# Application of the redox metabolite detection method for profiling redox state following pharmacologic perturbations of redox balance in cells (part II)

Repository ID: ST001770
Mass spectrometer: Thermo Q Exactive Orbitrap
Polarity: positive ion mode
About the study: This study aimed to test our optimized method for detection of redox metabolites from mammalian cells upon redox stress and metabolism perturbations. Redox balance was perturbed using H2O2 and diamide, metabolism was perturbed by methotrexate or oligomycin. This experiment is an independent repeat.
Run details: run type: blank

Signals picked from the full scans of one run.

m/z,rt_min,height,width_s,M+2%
283.175,13.55,3.0e4,9,-
138.091,13.55,2.8e4,9,-
178.035,13.55,2.7e4,13,-
344.034,13.55,2.3e4,18,-
214.939,13.59,3.7e4,48,-
254.994,13.59,3.7e4,22,-
201.160,13.59,3.3e4,20,-
214.180,13.59,2.7e4,11,-
91.054,13.63,4.3e4,169,-
176.989,13.63,3.4e4,37,-
236.113,13.63,3.1e4,22,-
268.893,13.63,2.4e4,15,-
113.060,13.66,4.3e4,42,-
125.038,13.66,3.3e4,22,-
158.081,13.66,3.0e4,11,-
620.435,13.66,3.0e4,13,-
351.937,13.66,2.8e4,18,-
460.269,13.66,2.7e4,13,-
297.242,13.66,2.7e4,15,-
162.099,13.66,2.6e4,9,-
273.185,13.66,2.6e4,9,-
191.128,13.70,4.2e4,109,-
344.227,13.70,4.0e4,53,-
186.149,13.70,4.0e4,39,-
193.134,13.70,3.8e4,39,-
215.094,13.70,2.8e4,15,-
199.996,13.70,2.8e4,15,-
141.051,13.74,4.0e4,112,-
128.071,13.74,3.9e4,26,-
185.154,13.74,3.9e4,74,-
200.165,13.74,3.9e4,15,-
612.181,13.74,3.9e4,64,-
409.183,13.74,3.8e4,37,-
183.138,13.74,3.7e4,26,-
158.118,13.74,3.6e4,9,-
198.185,13.74,3.2e4,18,-
550.217,13.74,3.0e4,15,-
157.086,13.74,2.9e4,11,-
258.922,13.74,2.9e4,9,-
145.986,13.74,2.8e4,13,-
